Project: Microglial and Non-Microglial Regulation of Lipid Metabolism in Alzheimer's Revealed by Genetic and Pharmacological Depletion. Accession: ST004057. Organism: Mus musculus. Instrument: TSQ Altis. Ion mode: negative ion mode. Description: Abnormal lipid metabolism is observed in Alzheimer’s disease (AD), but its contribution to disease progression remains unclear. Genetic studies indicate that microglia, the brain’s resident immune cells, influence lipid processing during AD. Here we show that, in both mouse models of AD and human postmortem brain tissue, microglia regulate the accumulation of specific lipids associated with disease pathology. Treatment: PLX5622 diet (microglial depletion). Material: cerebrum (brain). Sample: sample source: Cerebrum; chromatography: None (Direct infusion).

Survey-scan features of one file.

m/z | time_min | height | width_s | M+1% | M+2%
826.3 | 0.22 | 2.2e4 | 4 | - | -
592.5 | 0.22 | 2.2e4 | 3 | - | -
778.1 | 0.22 | 2.1e4 | 11 | - | -
995.0 | 0.22 | 1.9e4 | 5 | - | -
528.1 | 0.22 | 1.5e4 | 13 | - | -
850.8 | 0.22 | 1.5e4 | 11 | - | -
773.7 | 0.22 | 1.1e4 | 4 | - | -
982.6 | 0.23 | 2.8e4 | 6 | - | -
599.2 | 0.23 | 2.6e4 | 6 | - | -
738.3 | 0.23 | 2.5e4 | 5 | - | -
914.9 | 0.23 | 2.5e4 | 16 | - | -
759.3 | 0.23 | 2.4e4 | 9 | - | -
951.7 | 0.23 | 2.4e4 | 14 | - | -
776.1 | 0.23 | 2.3e4 | 8 | - | -
805.1 | 0.23 | 2.0e4 | 10 | - | -
743.2 | 0.23 | 1.7e4 | 13 | - | -
590.2 | 0.23 | 1.4e4 | 6 | - | -
508.0 | 0.23 | 1.4e4 | 8 | - | -
895.3 | 0.25 | 3.9e4 | 5 | - | -
941.3 | 0.25 | 2.9e4 | 10 | - | -
859.7 | 0.25 | 2.9e4 | 12 | - | -
802.8 | 0.25 | 2.8e4 | 9 | - | -
615.1 | 0.25 | 1.7e4 | 13 | - | -
820.3 | 0.25 | 1.6e4 | 3 | - | -
723.4 | 0.27 | 3.6e4 | 12 | - | -
988.1 | 0.27 | 2.4e4 | 10 | - | -
755.4 | 0.27 | 2.1e4 | 4 | - | -
628.3 | 0.27 | 2.1e4 | 5 | - | -
809.0 | 0.28 | 7.7e4 | 7 | - | -
902.6 | 0.28 | 4.0e4 | 6 | - | -
992.5 | 0.28 | 3.6e4 | 25 | - | -
894.7 | 0.28 | 3.5e4 | 5 | - | -
639.5 | 0.28 | 2.9e4 | 7 | 63 | -
970.4 | 0.28 | 2.8e4 | 19 | - | -
784.9 | 0.28 | 2.6e4 | 12 | - | -
654.3 | 0.28 | 2.5e4 | 13 | - | -
644.3 | 0.28 | 2.3e4 | 15 | - | -
534.4 | 0.28 | 1.8e4 | 10 | - | -
852.0 | 0.28 | 1.4e4 | 7 | - | -
949.1 | 0.28 | 1.4e4 | 7 | - | -
730.6 | 0.30 | 6.0e4 | 11 | - | -
760.6 | 0.30 | 4.4e4 | 5 | - | -
800.4 | 0.30 | 3.2e4 | 6 | - | -
847.4 | 0.30 | 3.1e4 | 18 | - | -
741.8 | 0.30 | 3.0e4 | 8 | - | -
913.7 | 0.30 | 2.8e4 | 6 | - | -
643.7 | 0.30 | 2.7e4 | 6 | - | -
660.5 | 0.30 | 2.7e4 | 22 | - | -
622.3 | 0.30 | 2.7e4 | 13 | - | -
925.3 | 0.30 | 2.7e4 | 17 | - | -
651.2 | 0.30 | 2.4e4 | 10 | - | -
501.5 | 0.30 | 2.4e4 | 6 | - | -
973.3 | 0.30 | 2.3e4 | 6 | - | -
931.4 | 0.30 | 2.3e4 | 17 | - | -
955.9 | 0.30 | 1.2e4 | 6 | - | -
758.5 | 0.32 | 6.5e4 | 26 | - | -
797.6 | 0.32 | 5.3e4 | 17 | - | -
920.6 | 0.32 | 3.9e4 | 9 | - | -
846.4 | 0.32 | 3.5e4 | 13 | - | -
906.3 | 0.32 | 2.8e4 | 9 | - | -
966.2 | 0.32 | 2.4e4 | 7 | - | -
671.1 | 0.32 | 2.2e4 | 6 | - | -
629.6 | 0.32 | 2.2e4 | 6 | - | -
984.4 | 0.32 | 2.1e4 | 11 | - | -
797.0 | 0.33 | 5.5e4 | 12 | - | -
588.3 | 0.33 | 5.4e4 | 11 | - | -
784.5 | 0.33 | 4.9e4 | 10 | - | -
718.4 | 0.33 | 3.8e4 | 25 | - | -
674.4 | 0.33 | 3.5e4 | 9 | - | -
757.8 | 0.33 | 3.1e4 | 10 | - | -
969.5 | 0.33 | 2.9e4 | 13 | - | -
696.5 | 0.33 | 2.9e4 | 19 | - | -
815.3 | 0.33 | 2.8e4 | 18 | - | -
638.4 | 0.33 | 2.7e4 | 6 | - | -
819.7 | 0.33 | 2.6e4 | 13 | - | -
608.3 | 0.33 | 2.4e4 | 6 | - | -
948.3 | 0.33 | 2.2e4 | 10 | - | -
664.3 | 0.33 | 1.8e4 | 13 | - | -
560.3 | 0.35 | 6.8e4 | 12 | - | -
812.6 | 0.35 | 5.9e4 | 12 | - | -
860.7 | 0.35 | 5.3e4 | 11 | - | -
801.8 | 0.35 | 4.8e4 | 7 | - | -
600.6 | 0.35 | 4.6e4 | 11 | - | -
859.5 | 0.35 | 4.2e4 | 10 | - | -
995.9 | 0.35 | 4.1e4 | 14 | - | -
740.4 | 0.35 | 3.8e4 | 7 | - | -
945.4 | 0.35 | 3.4e4 | 13 | - | -
872.6 | 0.35 | 3.1e4 | 36 | - | -
874.5 | 0.35 | 3.1e4 | 11 | - | -
650.3 | 0.35 | 2.9e4 | 16 | - | -
959.6 | 0.35 | 2.5e4 | 9 | - | -
630.4 | 0.35 | 2.5e4 | 24 | - | -
977.6 | 0.35 | 2.4e4 | 6 | - | -
870.2 | 0.35 | 2.0e4 | 6 | - | -
624.1 | 0.35 | 1.7e4 | 16 | - | -
653.7 | 0.35 | 1.5e4 | 13 | - | -
662.6 | 0.35 | 1.5e4 | 13 | - | -
782.4 | 0.37 | 5.4e4 | 8 | - | -
617.4 | 0.37 | 4.6e4 | 12 | - | -
908.5 | 0.37 | 4.0e4 | 17 | - | -
899.6 | 0.37 | 3.9e4 | 11 | - | -
961.4 | 0.37 | 3.6e4 | 7 | - | -
631.3 | 0.37 | 3.3e4 | 30 | - | -
609.4 | 0.37 | 3.0e4 | 10 | - | -
991.9 | 0.37 | 2.8e4 | 13 | - | -
713.0 | 0.37 | 2.8e4 | 6 | - | -
805.4 | 0.37 | 2.6e4 | 13 | - | -
540.3 | 0.37 | 2.5e4 | 10 | - | -
898.4 | 0.37 | 2.1e4 | 8 | - | -
930.7 | 0.38 | 3.9e4 | 8 | - | -
644.5 | 0.38 | 3.5e4 | 12 | - | -
541.1 | 0.38 | 3.5e4 | 27 | - | -
715.4 | 0.38 | 3.2e4 | 13 | - | -
933.6 | 0.38 | 2.9e4 | 11 | - | -
980.5 | 0.38 | 2.8e4 | 9 | - | -
909.9 | 0.38 | 2.8e4 | 13 | - | -
983.2 | 0.38 | 2.3e4 | 8 | - | -
740.6 | 0.40 | 4.6e4 | 13 | - | -
760.9 | 0.40 | 4.6e4 | 9 | - | -
799.7 | 0.40 | 3.9e4 | 11 | - | -
985.4 | 0.40 | 3.0e4 | 7 | - | -
542.3 | 0.40 | 2.7e4 | 14 | - | -
902.3 | 0.40 | 2.5e4 | 7 | - | -
919.1 | 0.40 | 2.4e4 | 8 | - | -
704.5 | 0.40 | 2.1e4 | 9 | - | -
607.9 | 0.40 | 2.1e4 | 5 | - | -
596.7 | 0.40 | 2.1e4 | 12 | - | -
563.8 | 0.40 | 1.6e4 | 8 | - | -
523.1 | 0.42 | 4.6e4 | 7 | - | -
937.4 | 0.42 | 3.5e4 | 12 | - | -
554.2 | 0.42 | 3.5e4 | 18 | - | -
946.3 | 0.42 | 2.6e4 | 9 | - | -
989.0 | 0.42 | 2.6e4 | 9 | 78 | -
627.3 | 0.42 | 2.5e4 | 16 | - | -
670.0 | 0.42 | 1.9e4 | 8 | - | -
647.5 | 0.43 | 4.1e4 | 23 | - | -
914.4 | 0.43 | 4.1e4 | 17 | - | -
806.7 | 0.43 | 4.1e4 | 15 | - | -
894.4 | 0.43 | 3.8e4 | 21 | - | -
861.6 | 0.43 | 3.8e4 | 14 | - | -
705.3 | 0.43 | 3.6e4 | 13 | - | -
997.4 | 0.43 | 3.6e4 | 14 | - | -
903.5 | 0.43 | 3.4e4 | 27 | - | -
695.6 | 0.43 | 3.1e4 | 6 | - | -
872.3 | 0.43 | 2.8e4 | 9 | - | -
697.2 | 0.43 | 2.7e4 | 19 | - | -
538.4 | 0.43 | 2.3e4 | 14 | - | -
900.0 | 0.43 | 2.2e4 | 10 | - | -
759.5 | 0.45 | 4.5e4 | 34 | - | -
805.6 | 0.45 | 4.4e4 | 17 | - | -
850.5 | 0.45 | 4.0e4 | 8 | - | -
817.4 | 0.45 | 3.9e4 | 8 | - | -
956.5 | 0.45 | 3.2e4 | 22 | - | -
618.4 | 0.45 | 3.1e4 | 15 | - | -
553.5 | 0.45 | 3.0e4 | 12 | - | -
908.0 | 0.45 | 2.6e4 | 26 | - | -
713.8 | 0.45 | 2.4e4 | 8 | - | -
803.4 | 0.45 | 2.3e4 | 17 | - | -
897.4 | 0.45 | 2.3e4 | 7 | - | -
632.8 | 0.45 | 1.9e4 | 8 | - | -
770.4 | 0.47 | 4.0e4 | 13 | - | -
622.0 | 0.47 | 3.5e4 | 7 | - | -
983.6 | 0.47 | 2.8e4 | 8 | - | -
987.8 | 0.47 | 2.7e4 | 16 | - | -
935.0 | 0.47 | 2.7e4 | 11 | - | -
623.2 | 0.47 | 2.5e4 | 11 | - | -
682.9 | 0.47 | 2.2e4 | 5 | - | -
680.9 | 0.47 | 2.1e4 | 4 | - | -
943.6 | 0.48 | 3.7e4 | 30 | - | -
821.1 | 0.48 | 3.5e4 | 9 | - | -
942.7 | 0.48 | 3.4e4 | 27 | - | -
683.5 | 0.48 | 3.4e4 | 15 | - | -
981.2 | 0.48 | 3.1e4 | 5 | - | -
960.9 | 0.48 | 3.1e4 | 11 | - | -
927.7 | 0.48 | 2.5e4 | 20 | - | -
646.2 | 0.48 | 2.4e4 | 6 | - | -
555.5 | 0.48 | 2.3e4 | 20 | - | -
874.0 | 0.48 | 2.0e4 | 11 | - | -
822.6 | 0.50 | 5.5e4 | 14 | - | -
825.6 | 0.50 | 5.2e4 | 16 | - | -
784.2 | 0.50 | 4.2e4 | 6 | - | -
539.3 | 0.50 | 4.1e4 | 10 | - | -
877.4 | 0.50 | 3.9e4 | 19 | - | -
955.5 | 0.50 | 3.7e4 | 4 | - | -
977.9 | 0.50 | 3.7e4 | 11 | - | -
925.9 | 0.50 | 3.4e4 | 13 | - | -
651.3 | 0.50 | 3.4e4 | 13 | - | -
694.1 | 0.50 | 3.3e4 | 9 | - | -
606.4 | 0.50 | 3.3e4 | 20 | - | -
510.3 | 0.50 | 3.2e4 | 9 | - | -
875.5 | 0.50 | 3.2e4 | 41 | - | -
960.1 | 0.50 | 3.0e4 | 4 | - | -
654.5 | 0.50 | 2.7e4 | 17 | - | -
964.0 | 0.50 | 2.4e4 | 9 | - | -
845.5 | 0.52 | 6.6e4 | 18 | - | -
832.5 | 0.52 | 4.9e4 | 12 | - | -
876.6 | 0.52 | 3.6e4 | 20 | - | -
831.4 | 0.52 | 3.5e4 | 25 | - | -
851.4 | 0.52 | 3.4e4 | 15 | - | -
895.1 | 0.52 | 3.4e4 | 9 | - | -
